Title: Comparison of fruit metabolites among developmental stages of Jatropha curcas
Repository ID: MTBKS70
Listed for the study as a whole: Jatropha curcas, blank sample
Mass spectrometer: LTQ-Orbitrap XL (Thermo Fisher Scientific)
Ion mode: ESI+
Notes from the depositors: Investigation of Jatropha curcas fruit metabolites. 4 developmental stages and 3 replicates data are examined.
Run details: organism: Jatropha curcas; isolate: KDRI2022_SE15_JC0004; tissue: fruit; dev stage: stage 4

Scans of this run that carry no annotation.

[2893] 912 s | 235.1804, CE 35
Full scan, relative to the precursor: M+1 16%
m/z,相対強度
86.085,100
87.039,53
166.063,10

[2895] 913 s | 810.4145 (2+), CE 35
m/z,相対強度
666.046,24
679.797,45
680.543,54
722.393,13
723.041,10
736.314,87
737.077,100
787.763,16
788.574,17
793.271,13
801.729,21
1065.442,12
1066.453,10
1164.494,33
1165.470,19
1166.428,7
1221.526,12
1222.582,10

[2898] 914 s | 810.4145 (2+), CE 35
m/z,相対強度
666.113,23
680.030,79
681.107,18
722.624,21
723.422,6
727.604,7
736.385,100
737.073,84
738.098,9
788.090,22
793.630,9
801.924,51
1065.391,14
1164.419,29
1165.470,20
1166.523,6
1221.460,12
1222.473,7

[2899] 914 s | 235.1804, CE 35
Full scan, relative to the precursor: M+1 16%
m/z,相対強度
86.072,100
87.047,55
166.149,11

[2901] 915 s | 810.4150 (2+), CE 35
m/z,相対強度
665.775,7
666.521,10
679.773,28
680.548,36
722.577,14
736.523,100
737.484,17
787.822,8
788.497,11
793.099,5
794.160,5
801.385,5
802.076,12
1065.406,8
1066.383,5
1164.423,19
1165.493,11
1221.428,8

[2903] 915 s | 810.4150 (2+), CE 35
m/z,相対強度
666.095,17
680.031,71
681.010,13
722.633,16
736.350,79
737.065,100
788.053,23
789.090,7
801.788,42
802.537,9
994.371,6
1065.401,12
1066.463,6
1164.416,26
1165.429,15
1166.514,6
1221.480,9
1222.554,8

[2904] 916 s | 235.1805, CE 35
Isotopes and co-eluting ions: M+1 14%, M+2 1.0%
m/z,相対強度
86.037,100
87.087,6

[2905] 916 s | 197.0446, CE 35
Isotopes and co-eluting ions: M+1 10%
m/z,相対強度
123.042,12
133.097,10
151.025,100
178.990,6

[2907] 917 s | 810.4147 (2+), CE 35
m/z,相対強度
666.103,19
680.083,76
681.030,18
722.359,12
723.103,12
736.349,100
737.039,81
737.997,7
788.270,31
794.136,6
801.736,24
1065.314,12
1066.390,9
1164.459,26
1165.491,21
1166.531,8
1221.499,14
1222.559,8

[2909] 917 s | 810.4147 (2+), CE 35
m/z,相対強度
666.093,12
679.846,27
680.480,26
722.502,11
736.555,100
737.456,19
788.034,16
793.175,4
794.038,4
801.961,32
994.402,4
1065.374,7
1066.511,4
1164.378,16
1165.486,12
1166.519,4
1221.396,6
1222.519,4

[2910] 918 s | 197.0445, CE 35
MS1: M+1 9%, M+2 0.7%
m/z,相対強度
123.013,12
133.030,10
150.989,100
152.023,9
179.095,9

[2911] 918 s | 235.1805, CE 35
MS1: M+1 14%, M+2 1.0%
m/z,相対強度
86.067,100
87.056,51
166.042,12

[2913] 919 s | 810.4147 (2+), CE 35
m/z,相対強度
665.769,11
666.439,13
680.049,79
681.098,17
722.663,20
727.944,11
736.373,100
737.062,79
787.954,24
789.139,8
793.598,14
801.759,18
994.358,9
1065.383,13
1066.385,8
1164.518,28
1165.485,19
1221.428,11

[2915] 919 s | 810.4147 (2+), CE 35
m/z,相対強度
666.063,14
680.052,48
681.051,13
722.608,13
736.565,100
737.543,22
787.768,9
788.687,14
793.476,6
801.778,25
802.443,9
1065.473,9
1066.474,5
1164.471,21
1165.421,11
1166.380,6
1221.545,8
1222.553,7

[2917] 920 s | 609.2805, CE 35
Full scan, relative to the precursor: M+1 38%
m/z,相対強度
195.082,17
196.095,7
236.165,6
337.241,3
365.221,8
366.249,12
368.216,10
369.228,10
397.237,62
398.256,100
436.136,9
437.223,16
448.258,66
449.223,100
577.396,8
578.344,35
592.394,4
593.294,5

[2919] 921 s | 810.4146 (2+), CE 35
m/z,相対強度
666.011,21
680.042,81
681.081,14
722.688,22
727.727,8
736.386,100
737.124,84
788.024,25
793.238,8
801.709,21
994.392,6
1065.400,11
1066.417,8
1164.436,31
1165.477,17
1166.412,6
1221.465,13
1222.533,7

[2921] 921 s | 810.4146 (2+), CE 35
m/z,相対強度
666.045,12
666.955,4
679.804,23
680.499,24
681.481,3
722.593,10
736.543,100
737.577,24
788.055,15
793.128,6
801.751,27
802.572,8
1065.405,8
1164.453,19
1165.544,10
1166.449,3
1221.468,7
1222.632,5

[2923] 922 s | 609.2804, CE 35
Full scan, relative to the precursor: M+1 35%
m/z,相対強度
174.118,3
195.055,17
196.186,5
236.137,7
237.245,3
365.265,6
366.214,11
368.152,7
369.289,10
397.177,50
398.213,100
436.185,9
437.128,14
448.217,53
449.233,96
577.169,5
578.340,36
592.292,4

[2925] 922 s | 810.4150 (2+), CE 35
m/z,相対強度
665.813,12
666.432,9
679.798,45
680.528,48
722.619,24
728.078,8
736.387,100
737.047,78
788.060,23
793.683,14
801.743,20
1065.428,13
1066.439,8
1164.378,34
1165.449,17
1166.441,7
1221.440,12
1222.473,8

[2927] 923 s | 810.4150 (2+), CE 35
m/z,相対強度
665.868,6
666.591,7
680.064,47
680.858,5
681.479,5
722.653,12
736.588,100
737.399,15
738.000,7
788.135,15
801.799,24
802.498,4
1065.448,7
1164.507,17
1165.454,12
1166.523,5
1221.477,8
1222.550,6

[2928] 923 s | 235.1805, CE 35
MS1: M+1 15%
m/z,相対強度
86.030,100
87.087,6

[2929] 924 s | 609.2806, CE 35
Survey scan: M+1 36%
m/z,相対強度
174.040,5
195.073,17
196.047,6
236.097,8
365.096,8
366.237,12
368.166,9
369.209,12
397.256,65
398.206,100
435.215,4
436.188,9
437.289,12
448.358,88
449.233,83
577.501,11
578.289,31
592.324,6

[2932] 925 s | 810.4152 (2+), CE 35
m/z,相対強度
666.122,20
679.823,44
680.524,50
722.345,10
723.152,15
736.355,83
736.978,100
738.022,10
788.137,26
793.153,7
802.017,42
994.382,7
1065.385,13
1164.452,26
1165.460,17
1166.508,8
1221.411,12
1222.555,7

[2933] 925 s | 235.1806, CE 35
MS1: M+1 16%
m/z,相対強度
86.049,100
87.034,6

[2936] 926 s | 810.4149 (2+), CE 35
m/z,相対強度
666.059,13
680.054,59
681.001,10
722.564,15
735.983,7
736.594,100
737.521,23
787.853,13
788.691,13
793.140,6
801.765,15
994.429,7
1065.419,9
1066.458,6
1164.441,24
1165.510,13
1221.479,10
1222.520,7

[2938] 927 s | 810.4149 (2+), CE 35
m/z,相対強度
666.080,19
680.060,76
681.053,18
722.640,21
736.288,95
737.043,100
738.105,11
788.096,23
788.966,7
793.108,9
801.784,42
802.548,9
1065.471,13
1066.511,7
1164.454,31
1165.497,19
1221.462,13
1222.427,9

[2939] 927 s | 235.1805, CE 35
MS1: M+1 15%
m/z,相対強度
86.077,100
87.058,6

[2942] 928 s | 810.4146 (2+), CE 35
m/z,相対強度
666.093,12
680.062,51
681.016,13
722.651,11
723.632,4
728.001,5
736.586,100
737.580,17
787.851,11
788.672,7
793.092,8
801.847,18
994.331,4
1065.478,8
1164.435,18
1165.486,11
1166.619,4
1221.588,10

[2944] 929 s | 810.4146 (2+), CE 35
m/z,相対強度
666.127,18
680.069,77
681.032,18
722.329,7
723.078,13
736.335,84
737.014,100
737.983,13
788.122,24
793.602,8
801.749,49
802.500,14
1065.343,14
1066.358,7
1164.433,29
1165.458,19
1221.424,11
1222.486,8

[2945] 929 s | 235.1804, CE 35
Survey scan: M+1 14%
m/z,相対強度
86.034,100

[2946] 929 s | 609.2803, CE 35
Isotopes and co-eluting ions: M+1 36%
m/z,相対強度
195.095,17
196.091,6
236.220,9
237.089,4
365.224,9
366.234,14
368.082,11
369.210,10
397.223,62
398.258,94
436.180,10
437.275,14
448.246,71
449.202,100
577.251,6
578.304,33
592.287,4
593.252,4

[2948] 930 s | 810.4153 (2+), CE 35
m/z,相対強度
665.815,11
666.628,12
679.797,43
680.496,41
722.742,25
736.292,100
737.088,80
738.020,7
788.080,26
788.974,6
793.664,8
801.775,21
1065.387,13
1066.361,10
1164.468,30
1165.467,20
1221.526,13
1222.473,8

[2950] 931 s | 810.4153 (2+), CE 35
m/z,相対強度
666.150,12
679.810,31
680.474,30
722.608,12
736.561,100
737.498,20
787.799,9
788.513,8
793.218,6
801.803,27
802.513,6
994.378,5
1065.443,9
1164.447,18
1165.485,12
1166.493,5
1221.442,7
1222.562,5

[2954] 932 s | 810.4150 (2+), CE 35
m/z,相対強度
666.143,24
680.060,79
681.127,13
722.636,22
727.595,7
736.333,79
737.043,100
787.835,12
788.480,15
793.115,9
794.066,6
801.688,22
1065.460,11
1066.399,7
1164.454,28
1165.471,18
1221.468,10
1222.576,6

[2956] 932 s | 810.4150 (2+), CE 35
m/z,相対強度
665.854,6
666.475,8
679.830,24
680.510,31
722.678,12
736.605,100
737.532,21
788.092,15
793.618,7
801.392,5
802.021,24
994.415,4
1065.481,8
1164.398,20
1165.459,11
1166.469,5
1221.503,7
1222.574,4

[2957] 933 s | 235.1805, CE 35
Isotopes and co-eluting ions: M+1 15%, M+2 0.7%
m/z,相対強度
86.072,100
87.110,6

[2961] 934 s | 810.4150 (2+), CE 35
m/z,相対強度
665.933,18
666.686,9
679.877,56
680.576,47
722.626,20
723.586,8
736.289,100
736.923,81
737.573,36
788.102,30
793.621,10
802.016,44
1065.441,13
1066.434,9
1164.413,29
1165.460,20
1221.439,11
1222.420,10

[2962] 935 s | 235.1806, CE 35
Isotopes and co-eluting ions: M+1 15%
m/z,相対強度
86.063,100
87.039,5

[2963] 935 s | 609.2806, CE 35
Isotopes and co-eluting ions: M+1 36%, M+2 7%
m/z,相対強度
195.140,17
196.213,6
236.135,8
237.262,4
365.290,10
366.263,12
368.244,8
369.316,10
397.212,59
398.245,100
435.209,3
436.228,10
437.307,10
448.221,63
449.205,91
577.228,7
578.271,38
592.271,5

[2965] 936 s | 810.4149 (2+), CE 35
m/z,相対強度
666.073,14
666.993,4
679.808,29
680.516,27
722.666,11
736.542,100
737.577,20
788.039,16
789.034,4
793.109,4
801.722,15
994.487,4
1065.434,9
1066.477,4
1164.397,15
1165.405,11
1221.573,7
1222.558,5

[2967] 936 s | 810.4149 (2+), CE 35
m/z,相対強度
665.789,7
666.583,7
679.858,30
680.642,30
722.598,13
736.562,100
737.578,22
788.071,16
789.059,5
793.106,4
801.770,26
802.464,5
994.420,5
1065.349,8
1164.449,16
1165.526,12
1221.456,7
1222.501,5

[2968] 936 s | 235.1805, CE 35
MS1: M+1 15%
m/z,相対強度
86.035,100
87.053,6

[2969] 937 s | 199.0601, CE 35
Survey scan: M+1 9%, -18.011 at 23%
m/z,相対強度
157.978,14
181.048,100

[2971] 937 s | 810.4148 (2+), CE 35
m/z,相対強度
666.099,20
679.814,47
680.582,50
722.258,12
722.975,9
736.319,96
737.053,100
787.794,12
788.439,18
793.772,8
801.764,23
994.361,8
1065.380,12
1066.394,8
1164.461,32
1165.530,19
1221.404,12
1222.585,8

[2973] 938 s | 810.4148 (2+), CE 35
m/z,相対強度
666.112,17
679.880,43
680.572,40
722.628,19
736.302,82
737.045,100
738.080,8
788.072,26
793.163,8
801.845,39
802.526,10
994.398,6
1065.350,11
1066.373,7
1164.347,26
1165.460,18
1221.500,12
1222.492,9

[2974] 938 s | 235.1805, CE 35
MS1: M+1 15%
m/z,相対強度
86.028,100
87.040,7

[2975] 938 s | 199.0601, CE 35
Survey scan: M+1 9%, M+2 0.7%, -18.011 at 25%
m/z,相対強度
157.970,13
181.025,100

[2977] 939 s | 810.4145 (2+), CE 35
m/z,相対強度
666.089,15
679.835,29
680.488,28
722.657,15
736.572,100
737.551,16
788.041,16
789.017,4
793.418,9
801.929,10
994.377,4
1065.465,8
1066.438,4
1164.402,19
1165.481,12
1166.514,4
1221.424,8
1222.464,5

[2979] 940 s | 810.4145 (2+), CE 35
m/z,相対強度
666.033,15
679.816,51
680.505,54
722.338,10
723.057,15
736.313,100
736.916,85
737.605,33
787.785,13
788.471,18
793.167,9
801.410,9
802.069,49
1065.352,14
1164.456,31
1165.516,20
1221.440,12
1222.476,9

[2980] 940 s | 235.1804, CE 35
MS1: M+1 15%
m/z,相対強度
86.047,100
87.094,6

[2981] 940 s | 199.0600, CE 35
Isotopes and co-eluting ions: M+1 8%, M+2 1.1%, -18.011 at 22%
m/z,相対強度
157.942,15
181.018,100

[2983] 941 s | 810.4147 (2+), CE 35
m/z,相対強度
666.259,24
680.054,85
680.972,14
722.365,14
723.000,11
736.306,96
737.001,100
737.959,8
788.070,27
789.037,7
793.276,12
801.812,30
1065.439,14
1066.369,7
1164.470,32
1165.443,18
1221.554,14
1222.523,9

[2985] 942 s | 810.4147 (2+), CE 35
m/z,相対強度
666.051,13
680.042,49
681.044,9
722.659,10
723.532,4
736.600,100
737.526,23
788.086,18
793.128,5
801.397,7
802.028,29
1065.484,10
1066.509,5
1164.448,19
1165.462,12
1166.457,5
1221.508,9
1222.478,6

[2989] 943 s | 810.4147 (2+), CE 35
m/z,相対強度
666.058,16
680.057,51
681.013,10
722.602,12
727.733,4
736.564,100
737.530,22
788.053,16
788.998,5
793.181,7
801.755,16
1065.384,8
1066.488,4
1164.461,20
1165.482,11
1166.473,4
1221.479,9
1222.567,6

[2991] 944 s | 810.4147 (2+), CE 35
m/z,相対強度
665.878,8
666.647,6
679.790,25
680.555,27
722.359,7
723.115,7
736.572,100
737.616,18
787.779,10
788.527,9
793.168,7
801.807,30
802.693,6
1065.409,8
1164.410,19
1165.467,12
1221.434,8
1222.517,5

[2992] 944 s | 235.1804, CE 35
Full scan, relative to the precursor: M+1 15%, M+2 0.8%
m/z,相対強度
86.020,100
87.018,6

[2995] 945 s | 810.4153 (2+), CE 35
m/z,相対強度
666.084,13
680.092,50
681.008,10
722.636,13
736.598,100
737.586,16
788.042,14
789.007,5
793.707,7
801.459,5
802.150,13
1065.354,8
1066.479,6
1164.405,18
1165.473,13
1166.451,5
1221.503,7
1222.501,6

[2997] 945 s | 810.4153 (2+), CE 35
m/z,相対強度
666.069,15
679.764,24
680.526,30
722.400,9
723.192,7
727.837,4
736.565,100
737.506,29
788.088,17
794.047,4
801.744,26
802.469,9
1065.390,7
1164.420,18
1165.484,12
1166.436,5
1221.518,9
1222.516,6

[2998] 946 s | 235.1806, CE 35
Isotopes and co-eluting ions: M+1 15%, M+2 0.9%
m/z,相対強度
86.066,100
87.027,6

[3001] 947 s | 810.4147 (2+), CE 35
m/z,相対強度
666.052,12
667.075,4
680.077,50
681.120,9
722.620,13
736.550,100
737.499,19
787.848,9
788.666,9
793.099,6
801.728,11
994.411,4
1065.401,9
1066.380,4
1164.457,19
1165.512,11
1221.456,7
1222.512,6

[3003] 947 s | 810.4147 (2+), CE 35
m/z,相対強度
665.850,9
666.604,9
679.846,28
680.677,35
722.606,15
736.573,100
737.538,24
787.804,7
788.459,13
793.688,6
801.378,5
802.045,29
1065.428,9
1066.494,4
1164.502,19
1165.515,12
1221.471,7
1222.524,6

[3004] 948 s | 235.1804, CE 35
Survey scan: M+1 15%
m/z,相対強度
86.036,100
87.084,5

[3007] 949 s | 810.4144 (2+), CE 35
m/z,相対強度
665.843,8
666.596,7
679.850,34
680.546,24
722.424,8
723.088,5
736.597,100
737.619,17
788.110,16
793.149,5
794.090,4
801.686,13
994.387,4
1065.541,8
1164.460,19
1165.446,10
1221.502,8
1222.462,4

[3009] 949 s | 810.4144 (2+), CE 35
m/z,相対強度
666.116,22
679.864,43
680.550,33
681.615,7
722.628,20
736.373,100
737.028,83
738.049,10
788.146,24
793.445,11
801.991,44
994.382,7
1065.429,11
1164.531,30
1165.505,15
1166.425,7
1221.469,12
1222.510,6

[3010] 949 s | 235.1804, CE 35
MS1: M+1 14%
m/z,相対強度
86.048,100

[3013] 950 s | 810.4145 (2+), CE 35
m/z,相対強度
666.091,12
667.015,4
680.027,52
681.035,10
722.397,6
723.058,7
736.553,100
737.529,18
788.078,14
789.060,4
793.539,6
801.738,10
1065.444,7
1066.461,4
1164.453,17
1165.507,12
1221.426,8
1222.594,5

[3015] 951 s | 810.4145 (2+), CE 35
m/z,相対強度
665.870,9
666.521,9
680.105,65
680.866,9
722.688,15
736.341,77
737.095,100
787.985,18
789.006,6
793.638,6
801.936,47
994.383,5
1065.458,10
1066.443,6
1164.410,23
1165.423,16
1221.494,11
1222.486,7

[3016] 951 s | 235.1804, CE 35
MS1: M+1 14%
m/z,相対強度
86.054,100
87.089,6

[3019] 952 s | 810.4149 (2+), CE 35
m/z,相対強度
666.111,12
679.837,30
680.509,27
722.441,8
723.135,5
736.582,100
737.487,20
787.806,8
788.494,11
793.216,7
801.777,15
1065.434,8
1066.408,5
1164.445,19
1165.464,11
1166.520,5
1221.503,8
1222.539,6

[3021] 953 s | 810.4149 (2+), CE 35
m/z,相対強度
666.031,13
680.046,52
681.098,15
722.354,8
723.056,7
736.581,100
737.530,29
787.823,8
788.549,11
793.137,6
801.754,30
802.557,7
1065.474,8
1164.469,21
1165.490,12
1166.521,5
1221.490,8
1222.623,6

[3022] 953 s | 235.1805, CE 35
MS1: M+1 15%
m/z,相対強度
86.013,100
87.058,6

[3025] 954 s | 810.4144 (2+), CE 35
m/z,相対強度
665.924,9
666.682,6
680.034,50
681.103,10
722.584,14
728.036,4
736.545,100
737.494,20
788.061,16
801.718,15
994.418,4
1065.498,6
1066.543,5
1164.471,16
1165.448,12
1166.440,4
1221.490,8
1222.458,4

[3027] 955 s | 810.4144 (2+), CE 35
m/z,相対強度
666.118,19
680.065,77
681.091,20
722.385,10
723.066,13
736.379,100
737.062,93
738.033,8
788.160,26
789.035,7
793.539,9
801.970,53
1065.435,11
1066.490,7
1164.399,31
1165.510,18
1221.504,11
1222.452,8

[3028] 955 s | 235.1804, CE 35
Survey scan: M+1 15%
m/z,相対強度
86.061,100
87.119,6
